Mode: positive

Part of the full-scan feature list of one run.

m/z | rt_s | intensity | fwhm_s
402.305 | 1010 | 6.0e1 | 12
399.290 | 1010 | 5.7e1 | 3
519.145 | 1010 | 5.7e1 | 2
657.575 | 1011 | 1.5e2 | 3
441.363 | 1011 | 1.4e2 | 3
686.653 | 1011 | 1.3e2 | 4
403.308 | 1011 | 1.0e2 | 9
427.398 | 1011 | 8.6e1 | 10
681.568 | 1011 | 8.2e1 | 8
693.708 | 1011 | 5.2e1 | 5
719.717 | 1011 | 4.7e1 | 4
712.631 | 1011 | 1.5e2 | 14
439.397 | 1011 | 1.5e2 | 35
669.577 | 1011 | 1.1e2 | 7
412.383 | 1011 | 8.8e1 | 3
716.705 | 1011 | 8.4e1 | 9
714.689 | 1011 | 8.3e1 | 4
456.457 | 1011 | 8.0e1 | 5
722.625 | 1011 | 7.5e1 | 3
470.377 | 1011 | 6.6e1 | 2
456.371 | 1011 | 6.1e1 | 3
485.490 | 1011 | 6.1e1 | 8
773.612 | 1011 | 5.3e1 | 5
688.656 | 1012 | 1.6e2 | 8
696.616 | 1012 | 1.3e2 | 10
682.611 | 1012 | 1.3e2 | 8
446.370 | 1012 | 9.7e1 | 5
483.375 | 1012 | 8.7e1 | 2
612.190 | 1012 | 7.6e1 | 5
741.635 | 1012 | 7.6e1 | 4
354.293 | 1012 | 7.1e1 | 5
760.595 | 1012 | 6.8e1 | 5
689.524 | 1012 | 6.6e1 | 5
500.521 | 1012 | 6.3e1 | 14
681.707 | 1012 | 5.1e1 | 8
527.432 | 1012 | 1.6e2 | 17
426.404 | 1012 | 1.2e2 | 11
624.536 | 1012 | 1.0e2 | 5
740.635 | 1012 | 9.8e1 | 4
352.307 | 1012 | 5.1e1 | 5
545.478 | 1013 | 1.8e2 | 7
712.625 | 1013 | 1.5e2 | 7
596.499 | 1013 | 1.4e2 | 13
569.585 | 1013 | 1.3e2 | 13
499.408 | 1013 | 1.1e2 | 5
625.636 | 1013 | 1.0e2 | 4
433.360 | 1013 | 9.9e1 | 8
457.362 | 1013 | 8.9e1 | 4
679.685 | 1013 | 8.6e1 | 5
581.479 | 1013 | 8.4e1 | 4
542.566 | 1013 | 7.6e1 | 12
693.699 | 1013 | 7.1e1 | 8
499.513 | 1013 | 5.9e1 | 5
217.113 | 1013 | 5.3e1 | 5
684.601 | 1013 | 2.0e2 | 25
533.480 | 1013 | 2.0e2 | 23
557.463 | 1013 | 1.7e2 | 4
659.527 | 1013 | 1.1e2 | 4
570.599 | 1013 | 1.1e2 | 11
357.264 | 1013 | 9.6e1 | 5
664.667 | 1014 | 1.9e2 | 16
559.487 | 1014 | 1.9e2 | 8
505.448 | 1014 | 1.8e2 | 4
583.594 | 1014 | 1.4e2 | 9
381.322 | 1014 | 1.3e2 | 26
655.555 | 1014 | 1.2e2 | 3
514.432 | 1014 | 1.1e2 | 4
661.517 | 1014 | 7.9e1 | 4
377.309 | 1014 | 7.7e1 | 7
611.182 | 1014 | 7.5e1 | 8
499.505 | 1014 | 7.4e1 | 8
528.546 | 1014 | 6.1e1 | 4
408.357 | 1014 | 9.6e1 | 6
412.393 | 1014 | 8.0e1 | 7
689.540 | 1014 | 6.5e1 | 5
442.446 | 1014 | 6.0e1 | 3
783.618 | 1014 | 4.8e1 | 4
785.628 | 1014 | 4.7e1 | 4
470.374 | 1014 | 4.6e1 | 5
465.417 | 1015 | 1.8e2 | 5
519.465 | 1015 | 1.8e2 | 5
703.544 | 1015 | 1.3e2 | 9
610.519 | 1015 | 1.2e2 | 5
539.435 | 1015 | 1.1e2 | 6
403.310 | 1015 | 9.2e1 | 4
397.346 | 1015 | 8.7e1 | 8
691.680 | 1015 | 8.1e1 | 8
637.643 | 1015 | 1.4e2 | 6
643.576 | 1015 | 1.3e2 | 7
513.519 | 1015 | 9.2e1 | 5
413.286 | 1015 | 7.5e1 | 4
705.523 | 1015 | 6.3e1 | 7
428.425 | 1015 | 5.3e1 | 2
650.540 | 1016 | 1.7e2 | 12
645.606 | 1016 | 1.2e2 | 6
716.693 | 1016 | 9.8e1 | 8
553.439 | 1016 | 9.5e1 | 9
584.619 | 1016 | 7.2e1 | 8
738.670 | 1016 | 6.2e1 | 3
705.694 | 1016 | 6.0e1 | 13
631.584 | 1016 | 1.6e2 | 4
789.473 | 1016 | 1.3e2 | 4
597.504 | 1016 | 1.2e2 | 8
639.524 | 1016 | 1.0e2 | 4
701.567 | 1016 | 9.5e1 | 4
808.551 | 1017 | 1.6e2 | 3
703.410 | 1017 | 1.5e2 | 4
760.446 | 1017 | 1.5e2 | 3
663.654 | 1017 | 1.5e2 | 28
767.525 | 1017 | 1.3e2 | 3
835.582 | 1017 | 1.2e2 | 2
752.505 | 1017 | 1.2e2 | 3
1512.021 | 1017 | 1.2e2 | 2
815.536 | 1017 | 1.2e2 | 3
527.539 | 1017 | 1.0e2 | 6
1515.979 | 1017 | 9.7e1 | 2
584.607 | 1017 | 9.0e1 | 4
383.336 | 1017 | 7.5e1 | 14
712.452 | 1017 | 6.4e1 | 2
335.282 | 1017 | 1.3e2 | 61
831.584 | 1017 | 9.5e1 | 3
724.650 | 1017 | 9.0e1 | 6
417.318 | 1017 | 8.9e1 | 5
793.570 | 1017 | 7.8e1 | 5
612.649 | 1017 | 7.0e1 | 10
469.437 | 1018 | 1.3e2 | 6
624.537 | 1018 | 9.8e1 | 5
456.448 | 1018 | 7.6e1 | 4
703.693 | 1018 | 6.9e1 | 8
368.322 | 1018 | 6.5e1 | 6
610.180 | 1018 | 8.1e1 | 5
652.668 | 1019 | 1.5e2 | 3
408.364 | 1019 | 9.8e1 | 11
689.666 | 1019 | 8.8e1 | 16
411.372 | 1019 | 7.9e1 | 8
559.498 | 1019 | 1.5e2 | 4
541.438 | 1019 | 1.2e2 | 12
611.516 | 1019 | 1.1e2 | 4
525.421 | 1019 | 9.2e1 | 9
433.355 | 1019 | 8.3e1 | 2
409.362 | 1019 | 7.3e1 | 8
612.521 | 1020 | 1.9e2 | 3
672.633 | 1020 | 1.8e2 | 10
641.544 | 1020 | 1.4e2 | 4
651.532 | 1020 | 1.2e2 | 11
417.322 | 1020 | 1.1e2 | 2
598.618 | 1020 | 7.9e1 | 5
754.666 | 1020 | 7.7e1 | 6
719.542 | 1020 | 6.9e1 | 5
640.568 | 1020 | 2.0e2 | 14
557.472 | 1020 | 1.9e2 | 8
533.485 | 1020 | 1.8e2 | 7
663.664 | 1020 | 1.2e2 | 5
593.474 | 1020 | 9.4e1 | 5
384.352 | 1020 | 8.8e1 | 5
533.369 | 1020 | 8.2e1 | 6
442.436 | 1020 | 7.4e1 | 6
733.557 | 1020 | 6.8e1 | 3
431.345 | 1020 | 6.0e1 | 5
321.320 | 1021 | 1.9e2 | 3
699.611 | 1021 | 1.4e2 | 7
555.453 | 1021 | 1.4e2 | 6
469.360 | 1021 | 9.2e1 | 5
954.613 | 1021 | 1.6e2 | 8
467.353 | 1021 | 9.9e1 | 5
312.331 | 1021 | 9.2e1 | 4
616.457 | 1021 | 9.1e1 | 4
653.679 | 1021 | 9.0e1 | 22
678.679 | 1022 | 1.7e2 | 35
703.543 | 1022 | 1.3e2 | 11
500.416 | 1022 | 1.2e2 | 17
713.615 | 1022 | 1.2e2 | 8
611.523 | 1022 | 1.2e2 | 4
609.509 | 1022 | 1.0e2 | 3
406.335 | 1022 | 9.9e1 | 6
686.543 | 1022 | 8.5e1 | 4
352.313 | 1022 | 7.1e1 | 3
712.621 | 1022 | 1.7e2 | 5
671.584 | 1022 | 1.6e2 | 6
455.427 | 1022 | 1.5e2 | 7
645.603 | 1022 | 1.5e2 | 8
541.549 | 1022 | 1.2e2 | 13
759.220 | 1022 | 1.1e2 | 17
955.629 | 1022 | 9.5e1 | 3
711.627 | 1022 | 9.4e1 | 4
397.353 | 1022 | 8.8e1 | 7
427.309 | 1022 | 5.2e1 | 7
516.447 | 1023 | 1.9e2 | 7
449.385 | 1023 | 1.9e2 | 76
690.679 | 1023 | 1.9e2 | 28
613.521 | 1023 | 1.8e2 | 11
651.652 | 1023 | 1.6e2 | 5
499.400 | 1023 | 1.3e2 | 10
434.376 | 1023 | 1.2e2 | 27
412.386 | 1023 | 1.2e2 | 9
959.586 | 1023 | 1.1e2 | 5
540.438 | 1023 | 1.1e2 | 7
567.458 | 1023 | 1.0e2 | 16
582.478 | 1023 | 1.0e2 | 8
689.530 | 1023 | 9.6e1 | 10
382.339 | 1023 | 8.5e1 | 33
788.613 | 1023 | 8.0e1 | 9
789.619 | 1023 | 7.3e1 | 9
418.339 | 1023 | 7.2e1 | 20
629.551 | 1023 | 1.9e2 | 7
501.415 | 1023 | 1.7e2 | 20
692.693 | 1023 | 1.5e2 | 7
583.488 | 1023 | 1.5e2 | 9
423.365 | 1023 | 1.5e2 | 22
617.584 | 1023 | 1.5e2 | 3
514.442 | 1023 | 1.4e2 | 3
527.535 | 1023 | 1.3e2 | 5
403.306 | 1023 | 1.1e2 | 23
679.684 | 1023 | 1.0e2 | 7
760.219 | 1023 | 9.8e1 | 17
675.519 | 1023 | 7.3e1 | 6
377.300 | 1023 | 6.7e1 | 7
430.333 | 1023 | 6.4e1 | 7
785.630 | 1023 | 6.2e1 | 3
481.344 | 1024 | 1.6e2 | 4
541.448 | 1024 | 1.6e2 | 4
758.221 | 1024 | 1.6e2 | 17
700.666 | 1024 | 1.4e2 | 6
435.375 | 1024 | 1.4e2 | 5
380.325 | 1024 | 1.2e2 | 6
704.702 | 1024 | 1.2e2 | 10
716.693 | 1024 | 1.1e2 | 7
426.408 | 1024 | 1.1e2 | 5
432.359 | 1024 | 7.4e1 | 22
689.675 | 1024 | 7.2e1 | 3
611.190 | 1024 | 5.2e1 | 3
527.432 | 1024 | 1.9e2 | 10
712.635 | 1024 | 1.8e2 | 21
437.386 | 1024 | 1.8e2 | 41
597.614 | 1024 | 1.7e2 | 53
515.428 | 1024 | 1.6e2 | 24
596.511 | 1024 | 1.5e2 | 3
422.375 | 1024 | 1.4e2 | 25
540.447 | 1024 | 1.2e2 | 3
357.271 | 1024 | 1.2e2 | 10
740.657 | 1024 | 1.2e2 | 6
554.452 | 1024 | 1.2e2 | 10
525.422 | 1024 | 1.2e2 | 4
697.603 | 1024 | 1.2e2 | 6
420.357 | 1024 | 1.1e2 | 18
639.662 | 1024 | 9.2e1 | 25
542.565 | 1024 | 8.5e1 | 4
682.617 | 1025 | 1.7e2 | 8
497.485 | 1025 | 1.5e2 | 45
425.379 | 1025 | 1.3e2 | 3
703.552 | 1025 | 1.3e2 | 10
415.306 | 1025 | 1.3e2 | 32
581.474 | 1025 | 1.1e2 | 5
737.623 | 1025 | 6.9e1 | 4
370.338 | 1025 | 5.5e1 | 10
378.326 | 1025 | 5.4e1 | 3
502.434 | 1025 | 1.9e2 | 86
617.574 | 1025 | 1.9e2 | 34
688.666 | 1025 | 1.9e2 | 35
491.432 | 1025 | 1.9e2 | 17
498.403 | 1025 | 1.7e2 | 30
484.486 | 1025 | 1.5e2 | 20
470.467 | 1025 | 1.4e2 | 33
655.567 | 1025 | 1.4e2 | 15
625.523 | 1025 | 1.3e2 | 4
597.505 | 1025 | 1.2e2 | 5
471.373 | 1025 | 1.2e2 | 27
383.334 | 1025 | 1.0e2 | 6
584.620 | 1025 | 9.5e1 | 3
497.378 | 1025 | 7.2e1 | 5
788.632 | 1025 | 6.9e1 | 3
713.625 | 1026 | 1.1e2 | 3
539.434 | 1026 | 1.0e2 | 5
273.173 | 1026 | 8.4e1 | 24
402.303 | 1026 | 7.0e1 | 8
291.256 | 1026 | 5.0e1 | 5
668.598 | 1026 | 1.5e2 | 3
692.697 | 1026 | 1.5e2 | 9
699.613 | 1026 | 1.4e2 | 3
659.515 | 1026 | 1.1e2 | 8
354.295 | 1026 | 8.2e1 | 7
442.441 | 1026 | 8.0e1 | 10
723.612 | 1026 | 6.3e1 | 6
454.437 | 1027 | 1.9e2 | 5
597.619 | 1027 | 1.3e2 | 6
381.327 | 1027 | 1.3e2 | 10
468.382 | 1027 | 1.2e2 | 5
457.362 | 1027 | 1.0e2 | 5
513.524 | 1027 | 9.9e1 | 13
595.479 | 1027 | 9.4e1 | 6
514.536 | 1027 | 9.0e1 | 19
404.320 | 1027 | 6.4e1 | 19
503.429 | 1027 | 1.9e2 | 13
704.697 | 1027 | 1.3e2 | 10
639.534 | 1027 | 1.3e2 | 11
486.406 | 1027 | 1.2e2 | 7
472.389 | 1027 | 9.7e1 | 12
406.339 | 1027 | 8.8e1 | 5
458.377 | 1027 | 8.6e1 | 8
428.426 | 1027 | 7.6e1 | 8
790.600 | 1027 | 7.3e1 | 3
935.730 | 1027 | 5.4e1 | 4
658.518 | 1028 | 1.8e2 | 37
641.555 | 1028 | 1.5e2 | 10
568.472 | 1028 | 1.4e2 | 13
394.337 | 1028 | 1.3e2 | 5
611.515 | 1028 | 1.2e2 | 5
596.500 | 1028 | 1.2e2 | 4
383.339 | 1028 | 1.1e2 | 32
713.636 | 1028 | 9.6e1 | 4
367.313 | 1028 | 9.3e1 | 12
371.323 | 1028 | 8.6e1 | 4
444.354 | 1028 | 8.3e1 | 8
780.648 | 1028 | 8.0e1 | 8
430.335 | 1028 | 7.3e1 | 10
569.470 | 1028 | 1.5e2 | 7
426.407 | 1028 | 1.2e2 | 3
421.357 | 1028 | 1.2e2 | 39
570.595 | 1028 | 1.2e2 | 21
380.329 | 1028 | 1.1e2 | 24
555.569 | 1028 | 1.1e2 | 20
403.311 | 1028 | 1.1e2 | 5
666.578 | 1028 | 9.3e1 | 4
469.359 | 1028 | 8.6e1 | 11
368.317 | 1028 | 8.0e1 | 7
788.610 | 1028 | 7.7e1 | 5
733.574 | 1028 | 7.1e1 | 6
652.669 | 1029 | 1.8e2 | 12
633.609 | 1029 | 1.8e2 | 8
454.375 | 1029 | 1.7e2 | 7
555.449 | 1029 | 1.2e2 | 5
689.542 | 1029 | 1.1e2 | 2
411.366 | 1029 | 1.1e2 | 29
667.561 | 1029 | 1.0e2 | 12
694.712 | 1029 | 8.1e1 | 4
729.584 | 1029 | 6.1e1 | 2
487.393 | 1029 | 1.8e2 | 38
423.368 | 1029 | 1.2e2 | 4
746.566 | 1029 | 1.1e2 | 9
383.334 | 1029 | 1.0e2 | 3
556.579 | 1029 | 9.8e1 | 8
710.656 | 1029 | 8.5e1 | 4
414.403 | 1029 | 7.6e1 | 6
705.693 | 1029 | 7.3e1 | 3
728.578 | 1029 | 6.4e1 | 4
599.525 | 1030 | 1.8e2 | 12
394.344 | 1030 | 1.3e2 | 19
627.541 | 1030 | 1.6e2 | 16
554.456 | 1030 | 1.4e2 | 7
673.633 | 1030 | 1.3e2 | 5
687.646 | 1030 | 9.5e1 | 3
744.587 | 1030 | 9.0e1 | 12
720.726 | 1030 | 7.6e1 | 6
377.307 | 1030 | 7.4e1 | 9
708.724 | 1030 | 6.4e1 | 9
498.501 | 1031 | 1.9e2 | 31
613.540 | 1031 | 1.8e2 | 6
527.436 | 1031 | 1.8e2 | 9
683.594 | 1031 | 1.4e2 | 5
696.622 | 1031 | 1.4e2 | 6
731.514 | 1031 | 1.2e2 | 3
680.486 | 1031 | 1.1e2 | 6
468.373 | 1031 | 1.1e2 | 3
406.344 | 1031 | 9.9e1 | 8
693.695 | 1031 | 7.8e1 | 7
146.986 | 1031 | 7.7e1 | 36
703.682 | 1031 | 7.6e1 | 13
708.523 | 1031 | 1.9e2 | 5
666.681 | 1031 | 1.5e2 | 23
688.553 | 1031 | 1.3e2 | 5
723.623 | 1031 | 8.7e1 | 8
369.326 | 1031 | 7.3e1 | 13
730.565 | 1031 | 5.7e1 | 10
647.616 | 1032 | 1.9e2 | 10
381.324 | 1032 | 1.4e2 | 10
357.270 | 1032 | 1.3e2 | 10
460.385 | 1032 | 1.3e2 | 15
709.517 | 1032 | 1.0e2 | 5
542.572 | 1032 | 9.2e1 | 6
367.315 | 1032 | 7.9e1 | 6
772.599 | 1032 | 7.7e1 | 4
732.723 | 1032 | 7.3e1 | 4
413.389 | 1032 | 6.6e1 | 8
668.602 | 1033 | 1.7e2 | 4
583.486 | 1033 | 1.3e2 | 3
427.409 | 1033 | 7.3e1 | 10
416.319 | 1033 | 5.8e1 | 7
645.598 | 1033 | 1.8e2 | 5
423.353 | 1033 | 1.6e2 | 2
541.553 | 1033 | 1.4e2 | 17
679.685 | 1033 | 1.0e2 | 11
730.712 | 1033 | 8.2e1 | 12
528.548 | 1033 | 8.2e1 | 12
427.404 | 1033 | 8.0e1 | 5
682.604 | 1034 | 1.7e2 | 5
659.626 | 1034 | 1.4e2 | 9
555.462 | 1034 | 1.3e2 | 3
366.323 | 1034 | 1.1e2 | 44
531.467 | 1034 | 1.9e2 | 5
417.318 | 1034 | 1.3e2 | 29
